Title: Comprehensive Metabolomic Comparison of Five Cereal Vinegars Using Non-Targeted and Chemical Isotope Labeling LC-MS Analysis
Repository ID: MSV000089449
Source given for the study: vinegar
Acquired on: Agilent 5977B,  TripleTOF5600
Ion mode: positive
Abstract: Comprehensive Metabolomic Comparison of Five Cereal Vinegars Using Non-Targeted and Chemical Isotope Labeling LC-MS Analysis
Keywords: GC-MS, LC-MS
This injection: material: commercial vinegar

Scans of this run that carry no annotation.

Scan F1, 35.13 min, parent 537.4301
peakList <- data.frame(moz = c(147.0642, 207.0319, 208.0406, 222.0790, 248.9989, 266.0177, 281.0516, 282.0482, 282.2762, 326.9630, 327.9607, 327.9748, 342.0292, 416.0356, 504.1039, 504.1223, 520.1497, 537.4329),
  intensity = c(223, 101, 98, 147, 92, 319, 822, 1000, 154, 103, 260, 111, 282, 248, 79, 167, 80, 107))

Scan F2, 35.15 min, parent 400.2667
peakList <- data.frame(moz = c(175.0163, 176.0202, 355.1049),
  intensity = c(1000, 708, 209))

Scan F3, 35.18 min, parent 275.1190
peakList <- data.frame(moz = c(70.0670, 77.0405, 106.0832, 129.0705, 174.0600, 201.0452, 202.0472, 256.2540, 257.2653),
  intensity = c(188, 138, 139, 77, 119, 271, 1000, 108, 180))

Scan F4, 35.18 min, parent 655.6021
peakList <- data.frame(moz = c(72.0816, 100.0819, 356.3039, 399.3542, 399.3918, 594.5127, 594.5540),
  intensity = c(55, 65, 305, 1000, 194, 315, 157))

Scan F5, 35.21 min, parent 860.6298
peakList <- data.frame(moz = c(283.2478, 283.2691, 860.6411),
  intensity = c(163, 54, 1000))

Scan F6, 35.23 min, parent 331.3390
peakList <- data.frame(moz = c(62.9614, 98.9884, 107.0867, 176.9869),
  intensity = c(86, 1000, 56, 289))

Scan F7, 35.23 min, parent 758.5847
peakList <- data.frame(moz = c(147.0600, 207.0270, 221.0787, 265.0272, 266.9975, 281.0152, 281.0536, 326.9391, 326.9569, 341.0197, 355.0744, 415.0184, 415.0564, 429.0911, 503.1042, 503.1323, 741.2080, 758.5915),
  intensity = c(88, 105, 350, 266, 379, 122, 1000, 99, 99, 868, 452, 148, 111, 452, 190, 245, 149, 621))

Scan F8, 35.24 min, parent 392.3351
peakList <- data.frame(moz = c(149.0231, 150.0272, 168.0381),
  intensity = c(1000, 528, 51))

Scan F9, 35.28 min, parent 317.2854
peakList <- data.frame(moz = c(80.9475, 80.9534, 82.9469, 101.0598, 129.0633, 185.0799, 256.2646, 299.2808),
  intensity = c(86, 527, 808, 192, 217, 389, 1000, 165))

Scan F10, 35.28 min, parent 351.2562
peakList <- data.frame(moz = c(87.0601, 188.9969, 201.0487, 280.0998),
  intensity = c(139, 411, 635, 1000))

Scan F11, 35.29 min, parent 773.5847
peakList <- data.frame(moz = c(195.0968, 204.0540, 221.0788, 221.0906, 283.2509, 283.2709, 284.2676, 295.1062, 370.1227, 713.4993, 773.5771),
  intensity = c(36, 75, 78, 58, 88, 250, 110, 22, 100, 216, 1000))

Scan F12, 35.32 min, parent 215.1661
peakList <- data.frame(moz = c(117.0605, 119.0790, 128.0567, 144.0730, 160.1118, 170.0927, 187.1150, 187.1266),
  intensity = c(151, 304, 158, 84, 176, 726, 714, 1000))
